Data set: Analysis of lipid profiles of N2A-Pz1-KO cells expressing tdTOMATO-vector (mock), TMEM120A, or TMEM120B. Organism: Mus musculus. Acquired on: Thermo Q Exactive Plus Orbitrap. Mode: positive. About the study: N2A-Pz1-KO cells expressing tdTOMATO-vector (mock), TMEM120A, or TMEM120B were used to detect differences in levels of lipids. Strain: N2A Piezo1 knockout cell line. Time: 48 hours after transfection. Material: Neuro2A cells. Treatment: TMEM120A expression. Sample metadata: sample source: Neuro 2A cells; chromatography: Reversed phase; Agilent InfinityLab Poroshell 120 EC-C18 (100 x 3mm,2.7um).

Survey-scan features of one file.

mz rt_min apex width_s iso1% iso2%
686.5403 10.24 1.3e5 11 - -
373.3138 10.24 1.1e5 5 - -
452.3940 10.25 3.9e5 18 - -
710.3935 10.25 2.5e5 12 - -
683.4678 10.25 2.0e5 11 - -
424.3416 10.25 9.5e4 12 - -
421.3137 10.25 8.6e4 9 - -
311.2548 10.25 2.1e5 12 21 -
557.3426 10.25 1.4e5 16 - -
406.3521 10.25 1.4e5 17 - -
411.3074 10.26 1.8e5 19 - -
636.4589 10.26 1.3e5 19 - -
372.3102 10.27 3.7e5 16 - -
427.3889 10.27 1.8e5 12 - -
335.2548 10.27 1.1e5 18 - -
737.4229 10.27 9.8e4 11 - -
556.3390 10.28 4.4e5 17 - -
496.3757 10.28 4.4e5 10 35 -
554.3439 10.28 1.6e5 13 34 -
566.3444 10.28 1.4e5 15 - -
347.2938 10.28 1.2e5 9 - -
358.3309 10.28 8.6e4 16 - -
604.3106 10.29 9.1e4 11 - -
356.3516 10.29 8.8e4 19 - -
562.3262 10.30 2.7e5 11 - -
640.4538 10.30 1.7e5 12 45 -
453.3974 10.30 1.2e5 15 - -
799.5150 10.30 8.6e4 24 - -
574.3859 10.31 2.3e5 18 47 -
636.4226 10.31 1.3e5 11 - -
506.3594 10.31 1.1e5 2 - -
307.2266 10.31 9.8e4 12 - -
642.5141 10.32 1.3e5 12 - -
662.4016 10.32 1.7e5 12 49 -
631.3296 10.32 1.6e5 12 37 -
466.4250 10.32 1.1e5 11 - -
694.4282 10.32 8.6e4 12 - -
628.3552 10.33 2.0e5 11 - -
408.3315 10.33 1.2e5 27 - -
798.5118 10.34 1.8e5 30 - -
357.3833 10.34 1.3e5 10 - -
354.3360 10.34 8.7e4 11 - -
583.3843 10.35 1.1e5 10 - -
431.2616 10.36 9.0e4 42 - -
399.3075 10.36 8.9e4 10 - -
706.4645 10.37 1.3e5 13 50 -
364.2324 10.37 8.7e4 155 - -
330.2997 10.38 1.9e5 18 21 -
305.2471 10.38 1.9e5 15 - -
400.3780 10.38 1.1e5 18 29 -
708.4801 10.38 2.7e5 25 - -
454.3285 10.38 9.9e4 9 - -
408.3677 10.39 2.9e5 17 26 -
581.3633 10.39 9.1e4 11 - -
716.4466 10.39 8.4e4 12 - -
695.4677 10.40 1.3e5 15 - -
704.4466 10.40 9.3e4 11 - -
650.4383 10.41 2.1e5 11 - -
606.3755 10.41 1.0e5 17 39 -
580.3602 10.42 2.5e5 17 - -
520.3397 10.42 1.8e5 20 34 -
709.4835 10.42 1.1e5 22 - -
326.3049 10.42 9.6e4 12 - -
371.3990 10.42 9.4e4 16 - -
554.3209 10.43 1.9e5 13 35 -
598.4881 10.43 1.7e5 12 - -
522.3913 10.44 9.3e4 11 - -
718.4620 10.44 7.4e5 11 42 9
664.4537 10.44 3.6e5 13 38 -
344.2613 10.44 1.9e5 13 - -
526.2872 10.44 1.7e5 12 - -
662.4380 10.44 1.2e5 16 - -
422.3260 10.45 2.4e5 13 29 -
321.2423 10.45 1.6e5 10 35 -
367.3202 10.45 1.3e5 20 - -
435.3465 10.46 1.3e5 11 - -
875.3641 10.47 8.7e4 26 - -
588.3415 10.47 8.4e4 12 40 -
332.3154 10.48 1.9e5 17 25 -
805.2858 10.48 9.7e4 29 - -
427.2815 10.49 1.4e5 15 32 -
427.3025 10.51 4.5e5 13 24 -
422.3470 10.51 3.2e5 13 25 -
620.3915 10.51 1.5e5 12 - -
654.4697 10.51 9.0e4 12 - -
441.4127 10.51 3.2e5 12 17 -
405.3206 10.51 2.2e5 12 32 -
725.5198 10.51 9.2e4 9 88 -
487.3599 10.52 6.9e5 10 25 5
482.4045 10.52 2.4e5 12 28 12
621.3097 10.52 1.1e5 11 - -
465.3781 10.53 2.3e5 10 - -
349.2773 10.53 1.8e5 13 - -
325.2133 10.53 1.7e5 13 - -
703.5068 10.54 1.2e5 11 94 -
320.2580 10.55 5.9e5 11 - -
554.4619 10.55 1.7e5 13 - -
379.2620 10.57 2.2e5 12 19 -
369.2397 10.57 2.1e5 12 23 -
374.3068 10.57 1.5e5 12 - -
